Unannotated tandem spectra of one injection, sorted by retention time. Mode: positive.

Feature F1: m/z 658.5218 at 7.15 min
371.2696, 8; 497.3588, 8; 497.3714, 13; 497.3777, 39; 497.3903, 30; 497.4029, 22; 614.7888, 8; 641.4834, 17; 658.5177, 100; 658.5286, 92

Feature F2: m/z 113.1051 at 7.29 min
57.0776, 5; 58.0682, 5; 69.0306, 5; 69.0364, 16; 69.0411, 5; 71.0620, 5; 72.0421, 5; 84.0845, 5; 113.1031, 53; 113.1061, 100

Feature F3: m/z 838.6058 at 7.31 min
780.5238, 36; 780.5396, 69; 780.5475, 64; 780.5593, 91; 780.5712, 41; 838.6003, 100; 838.6126, 77

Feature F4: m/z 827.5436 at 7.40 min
71.0705, 5; 549.4860, 10; 550.4700, 10; 550.4899, 16; 796.7308, 10; 805.5568, 10; 810.5129, 10; 827.5438, 100

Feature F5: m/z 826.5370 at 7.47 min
549.4562, 15; 549.4761, 20; 549.4860, 20; 549.4927, 20; 676.5472, 10; 809.4956, 15; 809.5157, 25; 809.5278, 25; 826.5443, 100

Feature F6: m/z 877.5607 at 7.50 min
600.4966, 54; 600.5036, 47; 600.5140, 54; 600.5244, 34; 860.5085, 34; 860.5250, 41; 860.5375, 41; 860.5541, 30; 877.5560, 100; 877.5644, 76

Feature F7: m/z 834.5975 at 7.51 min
492.4653, 11; 510.5089, 11; 774.5030, 11; 816.5618, 17; 816.5860, 29; 834.5862, 100; 834.5984, 71

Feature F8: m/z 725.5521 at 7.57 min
59.0641, 9; 702.5244, 18; 725.5500, 100

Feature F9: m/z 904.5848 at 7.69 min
627.5176, 51; 627.5283, 100; 887.5725, 84; 904.5957, 84

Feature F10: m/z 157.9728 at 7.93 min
85.9448, 5; 97.9949, 5; 98.9750, 100; 98.9792, 62; 98.9834, 24; 113.9899, 5; 139.9978, 5

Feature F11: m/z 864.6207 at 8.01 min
806.5395, 43; 806.5475, 39; 806.5596, 63; 806.5716, 100; 806.5876, 47; 864.6154, 90; 864.6278, 93

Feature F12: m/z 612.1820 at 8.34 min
170.1234, 6; 612.1831, 100

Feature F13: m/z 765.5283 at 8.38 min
119.9166, 5; 195.0045, 5; 624.4929, 10; 677.2604, 5; 765.5171, 80; 765.5249, 100

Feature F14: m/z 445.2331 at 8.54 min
59.0629, 15; 59.0673, 11; 193.0854, 11; 445.2298, 100; 445.2357, 100

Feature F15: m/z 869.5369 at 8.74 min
519.3239, 13; 811.5978, 32; 828.5262, 13; 828.5751, 13; 869.5275, 100; 869.5399, 99

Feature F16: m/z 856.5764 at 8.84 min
579.5092, 15; 579.5297, 15; 807.5496, 23; 807.5616, 26; 807.5737, 53; 807.5897, 34; 839.5514, 15; 856.5648, 100; 856.5771, 50; 856.5854, 58

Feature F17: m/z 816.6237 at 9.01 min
758.5324, 12; 758.5480, 21; 758.5597, 52; 758.5674, 44; 758.5753, 50; 758.5830, 38; 758.6025, 11; 816.6272, 100; 816.6353, 54

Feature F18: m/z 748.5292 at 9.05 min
69.0708, 6; 388.2684, 12; 690.5244, 19; 738.6273, 25; 738.6503, 25; 748.5365, 100

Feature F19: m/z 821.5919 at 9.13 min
821.5113, 79; 821.5194, 58; 821.5316, 100; 821.5397, 46; 821.5558, 70; 821.5680, 88; 821.5761, 75; 821.5842, 79; 821.5964, 93; 821.6085, 45

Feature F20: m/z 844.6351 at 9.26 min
786.5656, 37; 786.5815, 43; 786.6013, 43; 844.6242, 100; 844.6324, 69; 844.6406, 75

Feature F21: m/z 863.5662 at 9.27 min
603.5231, 100; 603.5405, 40; 603.5579, 27; 863.5534, 89; 863.5617, 88

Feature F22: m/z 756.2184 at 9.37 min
184.0702, 50; 650.4010, 50; 731.5917, 50; 732.5627, 100; 739.5276, 50; 747.9545, 50; 752.5869, 50; 754.2933, 50; 754.5262, 50

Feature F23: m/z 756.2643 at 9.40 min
125.0089, 50; 184.0682, 100; 526.7003, 50; 571.3677, 50; 697.4979, 50; 728.5687, 50; 731.6076, 50; 732.5442, 50; 752.5797, 50; 753.5684, 50

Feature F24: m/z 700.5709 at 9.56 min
520.5017, 19; 520.5114, 16; 538.5127, 22; 682.5324, 16; 682.5435, 38; 682.5582, 44; 682.5656, 38; 682.5841, 19; 700.5634, 100; 700.5709, 83

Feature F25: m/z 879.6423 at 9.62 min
821.5640, 34; 821.5761, 46; 821.5923, 52; 821.6085, 46; 821.6207, 34; 879.6450, 100

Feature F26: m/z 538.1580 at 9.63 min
122.0175, 4; 283.0353, 8; 283.0543, 8; 417.0202, 8; 504.0966, 8; 505.1059, 12; 521.1012, 8; 521.1334, 12; 538.1551, 100; 538.1616, 61

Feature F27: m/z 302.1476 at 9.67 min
88.1079, 3; 200.0881, 6; 214.1530, 3; 218.0661, 3; 219.0959, 3; 227.1768, 6; 235.2004, 3; 285.1765, 6; 285.2194, 6; 302.1449, 100

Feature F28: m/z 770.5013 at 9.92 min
770.4835, 37; 770.4953, 63; 770.5071, 70; 770.5228, 100; 770.5306, 48; 770.5385, 37; 770.5502, 37; 770.5580, 41; 770.5816, 40; 770.5973, 29

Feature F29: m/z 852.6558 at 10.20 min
750.5563, 21; 794.5789, 63; 794.5908, 89; 794.6028, 79; 794.6147, 73; 794.6306, 52; 852.6548, 96; 852.6672, 100

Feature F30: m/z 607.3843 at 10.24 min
298.9756, 5; 331.9977, 5; 338.3089, 5; 339.2894, 5; 457.0297, 5; 461.7933, 5; 464.0063, 5; 551.3101, 10; 607.3824, 58; 607.3929, 100

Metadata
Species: Homo sapiens
Preparation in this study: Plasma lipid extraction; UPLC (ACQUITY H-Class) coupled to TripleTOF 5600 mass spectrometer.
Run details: clinical group: cervical intraepithelial neoplasia grade 2/3; material: plasma
Data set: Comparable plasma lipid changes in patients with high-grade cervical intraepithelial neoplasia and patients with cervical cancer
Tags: Cervical cancer, Lipid metabolism
